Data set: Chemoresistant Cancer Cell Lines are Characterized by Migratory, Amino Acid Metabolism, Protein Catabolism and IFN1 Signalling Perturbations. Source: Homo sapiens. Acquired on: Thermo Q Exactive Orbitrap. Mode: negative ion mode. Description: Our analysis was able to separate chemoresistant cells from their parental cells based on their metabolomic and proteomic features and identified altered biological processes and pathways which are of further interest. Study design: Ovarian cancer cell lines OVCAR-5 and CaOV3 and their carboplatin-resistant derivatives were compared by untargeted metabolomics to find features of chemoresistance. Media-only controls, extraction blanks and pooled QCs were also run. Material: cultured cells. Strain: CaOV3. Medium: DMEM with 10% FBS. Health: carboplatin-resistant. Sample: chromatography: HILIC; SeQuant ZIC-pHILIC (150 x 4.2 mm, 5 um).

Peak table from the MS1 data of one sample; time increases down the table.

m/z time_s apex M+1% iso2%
149.0605 269 1.2e6 - -
289.1016 269 1.1e6 - -
173.1180 269 1.0e6 - -
238.1080 269 9.1e5 - -
116.9342 270 4.3e6 - -
205.8667 270 4.1e6 - -
203.8684 270 3.9e6 - -
597.3850 270 3.0e6 - -
344.0349 270 2.3e6 - -
142.0506 270 2.2e6 - -
298.6909 270 1.8e6 - -
357.0610 270 1.7e6 - -
174.0224 270 1.6e6 - -
157.0869 270 1.5e6 - -
301.9786 270 1.3e6 - -
1098.9855 270 9.7e5 - -
207.8650 270 8.7e5 - -
178.0268 270 8.3e5 - -
581.9484 270 7.1e5 - -
185.0819 270 6.7e5 - -
438.0540 270 6.2e5 - -
172.0978 270 6.0e5 - -
515.0240 271 4.0e6 - -
517.0248 271 3.3e6 - -
258.5114 271 3.0e6 - -
271.0179 271 2.0e6 27 -
909.2267 271 1.7e6 - -
302.9777 271 1.4e6 - -
1096.9880 271 1.3e6 - -
298.1552 271 1.3e6 - -
1030.3474 271 9.9e5 - -
342.1452 271 8.2e5 - -
255.0625 271 7.6e5 - -
696.2363 271 5.9e5 - -
518.0265 272 3.9e6 - -
261.1365 272 1.3e6 - -
578.9459 272 1.0e6 - -
470.0268 272 8.3e5 - -
547.4885 272 7.9e5 - -
220.0644 273 2.7e6 - -
490.0868 273 1.4e6 25 52
547.9904 273 1.1e6 96 -
1094.9878 273 8.9e5 106 -
386.2984 273 8.7e5 - -
328.1512 273 7.0e5 - -
476.0925 273 6.6e5 - -
515.1745 273 5.8e5 - -
89.0242 274 3.8e6 - -
1097.9857 274 7.8e5 - -
546.9897 274 6.8e5 - -
576.9455 275 6.6e5 - -
187.0066 276 1.9e6 - -
198.8646 276 7.1e5 - -
105.9357 276 2.6e6 - -
287.7972 278 8.1e5 - -
188.0925 279 3.5e6 - -
372.2213 279 2.7e6 - -
394.6952 279 1.1e6 - -
481.6295 279 5.8e5 - -
396.6933 279 5.6e5 - -
479.1958 280 2.4e6 24 -
392.6974 280 1.3e6 - -
390.6995 280 6.5e5 - -
579.9509 282 1.3e6 - -
675.3882 283 6.1e5 - -
185.1054 286 2.5e6 31 -
351.1013 286 1.6e6 26 -
228.1263 286 9.6e5 - -
613.3877 286 1.4e6 37 15
122.8980 286 8.7e5 - -
178.0506 287 2.5e6 - -
169.0980 287 6.0e5 - -
433.1397 290 7.2e5 - -
227.7931 291 4.2e6 - -
430.9892 296 6.1e5 - -
209.8274 301 2.1e6 - -
389.6909 303 1.1e6 - -
300.7582 303 6.9e5 - -
172.9910 306 3.3e6 - -
174.9857 307 2.0e6 - -
386.6973 307 6.2e5 - -
370.7822 308 1.1e6 - -
166.0540 313 3.8e6 9 -
100.9854 316 6.9e5 - -
281.8501 319 1.8e6 - -
187.8661 321 2.1e6 - -
374.7789 321 6.5e5 - -
387.6930 322 4.5e6 - -
101.0605 322 1.9e6 - -
216.7951 323 3.3e6 - -
276.7988 323 9.9e5 - -
218.7926 323 9.2e5 - -
185.8680 324 2.3e6 - -
212.7999 325 3.7e6 - -
372.7805 325 1.4e6 - -
159.8865 325 1.3e6 - -
321.6961 325 5.9e5 - -
283.8482 326 1.6e6 - -
301.8136 327 7.9e5 - -
274.8007 328 7.5e5 - -
312.6953 328 5.6e5 - -
98.9336 329 1.3e6 - -
96.9353 330 2.5e6 - -
89.0242 333 4.0e6 - -
118.8970 334 2.7e6 - -
318.7235 336 1.3e6 - -
313.7333 337 5.5e5 - -
131.0904 337 6.3e5 - -
178.0506 338 2.5e6 - -
161.8842 339 9.2e5 - -
89.0242 342 4.3e6 - -
297.8638 343 6.8e5 - -
295.8657 345 7.7e5 - -
351.1014 347 1.7e6 - -
100.9853 347 7.3e5 - -
432.5550 350 6.9e5 - -
567.5566 350 5.9e5 - -
470.6314 351 1.9e6 - -
336.6544 351 1.2e6 - -
526.4582 351 7.8e5 - -
532.4509 352 1.1e6 - -
428.5601 354 5.7e5 - -
330.6618 355 4.5e6 - -
528.4558 355 1.6e6 - -
534.4487 356 7.1e5 - -
472.6294 357 4.5e6 - -
476.6256 357 2.7e6 - -
563.5597 357 1.9e6 - -
530.4535 357 1.5e6 - -
201.8817 357 1.1e6 - -
478.6236 357 1.0e6 - -
430.5577 357 9.1e5 - -
288.8162 357 8.3e5 - -
334.6569 357 3.2e6 - -
238.7561 357 2.9e6 - -
328.6642 357 1.7e6 - -
199.8836 357 1.3e6 - -
201.1296 362 5.9e5 - -
559.5641 365 6.4e5 - -
169.8730 366 8.2e5 - -
171.8713 366 7.2e5 - -
290.8143 367 1.1e6 - -
185.8869 369 5.7e5 - -
561.5617 370 1.4e6 - -
215.8975 370 1.3e6 - -
213.8992 371 1.5e6 - -
183.8888 371 6.1e5 - -
565.5581 372 1.4e6 - -
208.8837 372 1.3e6 - -
188.9858 374 8.6e5 - -
100.9854 376 7.2e5 - -
221.8452 377 3.7e6 - -
201.1178 378 7.3e5 - -
191.8350 380 1.2e6 - -
312.7755 382 1.2e6 - -
201.1148 385 1.6e6 - -
488.6419 385 1.5e6 - -
201.1886 385 6.2e5 - -
210.8822 387 1.3e6 - -
306.7823 387 4.2e6 - -
189.8370 388 2.8e6 - -
652.4924 389 8.4e5 - -
201.1856 390 1.3e6 - -
96.9354 391 1.9e6 - -
201.1183 392 1.2e6 - -
121.9495 395 8.0e5 - -
128.9171 395 6.3e5 - -
484.6473 397 7.9e5 - -
389.9779 398 6.6e5 - -
223.8430 398 6.2e5 - -
407.6562 399 2.1e6 - -
654.4906 399 6.3e5 - -
201.1172 400 2.1e6 - -
650.4944 400 5.5e5 - -
138.8598 401 2.6e6 - -
575.5776 402 6.5e5 - -
304.8299 402 6.2e5 - -
204.1573 402 5.8e5 - -
399.7095 403 2.8e6 - -
187.8391 403 2.6e6 - -
201.1858 403 1.6e6 - -
201.1340 404 3.5e6 - -
486.6451 404 1.5e6 - -
480.9079 404 6.5e5 - -
201.1688 405 4.0e6 - -
201.1237 405 2.1e6 - -
201.1647 406 3.3e6 - -
201.1800 406 2.1e6 - -
403.3055 406 1.0e6 - -
490.6406 406 8.9e5 - -
397.7125 407 3.1e6 - -
293.1756 407 1.5e6 - -
401.7064 407 1.2e6 - -
387.9798 407 8.5e5 - -
395.7146 407 1.7e6 - -
297.8165 407 7.8e5 - -
299.0475 407 6.8e5 - -
119.9513 408 1.1e6 - -
429.3023 408 7.6e5 - -
223.1311 408 7.5e5 - -
310.7781 409 4.3e6 - -
806.3861 409 7.5e5 - -
245.1559 410 1.0e6 - -
201.1745 411 2.8e6 - -
201.1184 411 2.5e6 - -
201.1078 411 9.4e5 - -
201.1296 412 3.7e6 - -
579.5282 412 1.7e6 - -
238.1080 412 7.5e5 - -
572.5602 412 5.8e5 - -
478.9105 413 1.0e6 - -
143.1075 413 8.6e5 - -
292.0802 413 7.2e5 - -
588.2037 414 1.0e6 - -
299.8149 414 9.0e5 - -
586.2057 414 8.7e5 - -
202.5988 414 7.5e5 - -
199.7148 414 6.7e5 - -
581.5268 415 1.9e6 - -
290.0819 415 1.6e6 - -
199.1703 415 1.4e6 - -
201.1904 415 1.1e6 - -
585.5217 415 9.4e5 - -
670.4580 415 8.9e5 - -
577.5759 415 7.9e5 - -
228.8292 415 6.4e5 - -
406.8167 415 6.3e5 - -
89.9408 415 5.5e5 - -
227.2012 416 3.6e6 - -
583.5244 416 2.0e6 - -
496.5891 416 1.7e6 - -
488.5984 416 1.5e6 - -
157.1230 416 7.3e5 - -
587.2007 417 3.4e6 - -
319.7598 417 7.4e5 - -
129.0654 417 6.6e5 - -
490.5956 417 4.6e6 - -
585.2028 417 3.0e6 - -
96.9695 417 2.4e6 - -
589.1984 417 1.4e6 - -
672.4569 417 8.8e5 - -
313.7332 417 7.1e5 - -
381.2025 417 6.4e5 - -
317.8839 418 8.3e5 - -
221.8618 418 7.3e5 - -
321.7573 418 5.8e5 - -
105.9356 419 3.4e6 - -
713.4720 419 9.8e5 36 41
130.9310 419 6.4e5 - -
385.2332 420 1.2e6 - -
154.0872 420 1.1e6 - -
230.8271 420 7.1e5 - -
228.2044 420 6.7e5 - -
241.2172 420 6.1e5 - -
171.1023 421 8.8e5 - -
219.8637 421 7.5e5 - -
597.3036 421 7.4e5 - -
485.6256 421 6.6e5 - -
237.1248 422 1.7e6 - -
281.0593 422 1.7e6 31 -
391.2846 422 6.4e5 - -
448.3062 423 1.8e6 30 -
200.1415 423 1.1e6 - -
527.3441 423 8.8e5 48 -
333.0911 423 8.8e5 - -
132.8636 423 6.5e5 - -
171.0660 424 3.1e6 - -
242.1863 424 2.3e6 - -
261.1369 424 1.6e6 - -
181.9914 424 1.3e6 - -
241.0722 424 1.2e6 - -
110.0245 424 9.9e5 - -
288.1561 424 7.1e5 - -
187.1337 424 6.3e5 - -
401.2902 424 5.7e5 - -
241.9959 425 3.2e6 - -
149.0605 425 1.5e6 - -
142.0997 425 1.0e6 - -
242.9939 425 9.8e5 28 -
157.0866 425 9.7e5 - -
174.0592 425 8.0e5 - -
279.0805 425 8.0e5 - -
522.2826 425 7.7e5 - -
164.0349 425 7.0e5 - -
287.1606 425 6.1e5 - -
145.0867 425 5.8e5 - -
805.3836 426 4.1e6 47 19
101.0603 426 3.9e6 - -
165.0554 426 2.8e6 - -
1031.5512 426 2.0e6 68 -
823.3935 426 1.8e6 53 -
372.1556 426 1.4e6 - -
255.1134 426 1.2e6 - -
253.5568 426 9.5e5 - -
514.2842 426 8.3e5 - -
414.9694 426 7.7e5 - -
226.0174 426 7.5e5 - -
272.1237 426 6.4e5 - -
742.1415 426 3.1e6 - -
394.6952 426 2.7e6 - -
135.0449 426 2.2e6 - -
305.0231 426 1.6e6 - -
508.1202 426 1.5e6 - -
579.2157 426 1.4e6 - -
289.1189 426 1.4e6 - -
481.6293 426 1.3e6 - -
396.6933 426 1.1e6 - -
464.3012 426 1.1e6 - -
203.0017 426 1.1e6 - -
143.0710 426 8.9e5 - -
415.0485 426 7.7e5 - -
159.1024 426 7.6e5 - -
209.0927 426 7.1e5 - -
570.5615 426 6.6e5 - -
173.0451 426 6.4e5 - -
199.0611 426 6.2e5 - -
159.0560 426 5.9e5 - -
93.0344 426 5.6e5 - -
213.0765 426 5.5e5 - -
206.0454 427 4.6e6 - -
526.1634 427 4.5e6 27 -
724.1302 427 3.3e6 46 22
209.0452 427 3.1e6 - -
238.0719 427 2.6e6 - -
296.0823 427 2.4e6 - -
292.8010 427 2.4e6 - -
126.0016 427 2.3e6 - -
707.1038 427 2.2e6 38 -
160.0436 427 2.2e6 - -
157.0503 427 2.2e6 - -
134.0609 427 2.1e6 - -
192.9809 427 1.9e6 - -
328.1508 427 1.8e6 - -
144.0452 427 1.8e6 - -
102.0639 427 1.7e6 - -
237.9600 427 1.6e6 - -
296.7975 427 1.5e6 - -
259.0754 427 1.5e6 - -
142.0507 427 1.4e6 - -
88.2626 427 1.4e6 - -
383.7318 427 1.3e6 - -
111.0198 427 8.9e5 - -
385.7301 427 8.6e5 - -
239.9580 427 8.6e5 - -
682.2064 427 8.5e5 - -
98.0609 427 8.3e5 - -
245.0926 427 7.6e5 - -
381.7330 427 7.2e5 - -
729.0857 427 6.9e5 - -
170.0820 427 6.2e5 - -
156.0664 427 6.0e5 - -
195.0443 427 5.7e5 - -
165.0778 428 4.6e6 - -
116.9342 428 4.1e6 - -
146.0279 428 4.0e6 - -
294.7992 428 3.0e6 - -
207.8650 428 1.8e6 - -
257.0775 428 1.7e6 - -
189.5423 428 1.5e6 - -
777.1765 428 1.2e6 - -
174.0226 428 6.8e5 - -
472.6640 428 5.9e5 - -
273.1315 428 5.7e5 - -
306.1552 429 3.0e6 17 -
808.1663 429 3.0e6 47 39
598.2100 429 1.5e6 - -
200.1653 429 1.5e6 - -
375.0297 429 1.4e6 25 -
301.7669 430 4.3e6 - -
353.1068 430 1.2e6 - -
705.1576 430 9.2e5 - -
244.1549 431 1.8e6 - -
374.7314 431 8.7e5 - -
387.6931 431 7.8e5 - -
401.6628 432 1.9e6 - -
144.0663 432 1.0e6 - -
390.6994 433 1.4e6 - -
483.6277 433 1.1e6 - -
490.5958 433 8.8e5 - -
476.6256 433 5.5e5 - -
305.7628 434 3.8e6 - -
392.6974 434 2.8e6 - -
127.8970 434 2.7e6 - -
383.6973 434 2.0e6 - -
307.7606 434 1.1e6 - -
254.6974 434 1.0e6 - -
634.3474 434 7.4e5 50 -
372.7336 434 6.3e5 - -
463.6637 434 5.7e5 - -
196.8665 435 3.8e6 - -
87.0449 435 2.3e6 - -
285.7989 435 2.0e6 - -
125.0354 435 1.7e6 - -
283.8007 435 1.6e6 - -
218.8279 435 8.7e5 - -
376.7292 435 6.5e5 - -
577.9526 436 1.4e6 - -
227.1031 436 1.2e6 - -
198.8646 436 8.7e5 - -
637.1299 437 1.6e6 28 20
